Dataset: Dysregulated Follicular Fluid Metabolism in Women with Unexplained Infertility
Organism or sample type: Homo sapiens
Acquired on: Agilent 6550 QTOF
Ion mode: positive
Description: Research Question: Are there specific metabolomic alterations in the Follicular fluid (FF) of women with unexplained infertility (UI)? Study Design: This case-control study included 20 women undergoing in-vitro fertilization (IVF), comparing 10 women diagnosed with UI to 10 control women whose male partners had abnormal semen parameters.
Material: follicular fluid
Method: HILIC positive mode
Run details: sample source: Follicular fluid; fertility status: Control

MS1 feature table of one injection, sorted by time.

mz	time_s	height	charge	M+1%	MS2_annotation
330.1456	847	1.0e4	-	-
266.1035	851	1.5e4	-	-
276.1039	851	1.2e4	-	-
116.9991	858	3.2e4	-	-
348.1554	858	1.4e4	-	-
292.0999	858	1.1e4	-	-
310.1106	858	9.3e3	-	-
218.0822	861	1.9e4	-	-
148.0586	872	2.0e4	1	13
130.0482	872	1.8e4	-	-
178.0592	879	1.0e4	-	-
162.0542	890	9.1e3	-	-
136.0108	894	1.1e4	-	-
159.0458	901	3.4e5	-	-
346.1398	901	1.7e4	-	-
266.1189	905	1.1e4	-	-
133.0302	909	1.3e4	-	-
437.2027	912	1.3e4	-	-
177.0562	916	9.9e4	-	-
236.0610	916	3.8e4	-	-
309.1451	916	2.1e4	-	-
191.0717	923	3.6e4	-	-
119.0145	923	8.9e3	-	-
275.1032	927	7.9e4	-	-
147.0460	927	8.5e3	-	-
214.0915	931	1.3e4	-	-
451.2200	931	1.1e4	-	-
291.1330	934	7.4e3	-	-
366.1664	937	3.1e4	-	-
289.1187	937	1.6e4	-	-
135.0097	942	1.5e5	-	-
131.0143	953	2.6e4	-	-
137.0251	956	8.6e4	-	-
151.0403	956	1.3e4	-	-
380.1822	964	2.7e4	-	-
161.0440	977	1.1e4	-	-
136.0604	985	2.3e4	-	-
254.1031	985	8.1e3	-	-
310.1613	988	1.5e4	-	-
274.2716	992	7.7e4	1	17
302.3026	992	3.3e4	1	17
272.2557	992	8.4e3	-	-
516.3844	992	8.3e3	-	-
235.0592	995	4.1e5	-	-
230.2454	995	4.0e4	1	16
284.3284	995	2.7e4	1	19
330.3333	995	2.3e4	1	22
258.2764	995	2.0e4	1	19
237.0582	995	1.3e4	-	-
250.0786	995	1.3e4	-	-
344.3124	995	1.2e4	1	24
286.3075	995	1.2e4	1	20
232.0737	995	8.0e3	-	-
338.3389	998	1.3e5	1	23
391.2811	998	1.3e5	1	23
609.2754	998	9.6e4	1	33	C33H41N2O9+
149.0242	998	8.0e4	1	8
413.2621	998	2.0e4	-	-
121.0314	998	1.9e4	-	-
326.3748	998	1.2e4	1	24
358.3644	998	1.1e4	1	26
384.3429	998	8.5e3	-	-
372.3435	998	8.3e3	-	-
419.3117	1002	5.2e4	1	23
377.0011	1002	3.9e4	1	17
375.0031	1002	2.0e4	1	15
315.0244	1002	1.1e4	-	-
703.5680	1006	4.5e4	1	36
447.3426	1006	1.2e4	-	-
425.2633	1006	1.1e4	-	-
488.3894	1006	9.1e3	-	-
511.3360	1006	8.8e3	-	-
806.5618	1009	2.8e4	1	52
662.4933	1009	1.3e4	-	-
327.2495	1009	7.7e3	-	-
758.5633	1013	1.3e5	1	42	PC 34:2, C42H80NO8P [M+H]+
782.5626	1013	7.1e4	1	43
784.5768	1013	5.2e4	1	40
808.5758	1013	2.0e4	1	43
375.2583	1013	2.0e4	2	46
544.4515	1013	1.1e4	-	-
731.5986	1013	1.1e4	-	-
537.5307	1017	1.2e5	-	-
786.5939	1017	9.6e4	1	40
760.5770	1017	5.6e4	1	37
810.5932	1017	5.1e4	1	50
785.6453	1017	3.3e4	1	70
515.4078	1017	2.7e4	-	-
812.6075	1017	2.6e4	1	42
759.6287	1017	1.9e4	-	-
532.4320	1017	1.9e4	1	33
834.5924	1017	1.0e4	-	-
663.4489	1020	3.0e5	1	41
565.5619	1020	1.2e5	1	36
811.6609	1020	4.8e4	1	50	SM 42:3;O2, C47H91N2O6P [M+H]+
680.4737	1020	2.4e4	1	44	C42H67NO4P+
721.4993	1020	1.3e4	-	-
799.6603	1020	1.2e4	1	55
607.3849	1020	9.5e3	-	-
241.2012	1020	8.0e3	2	36
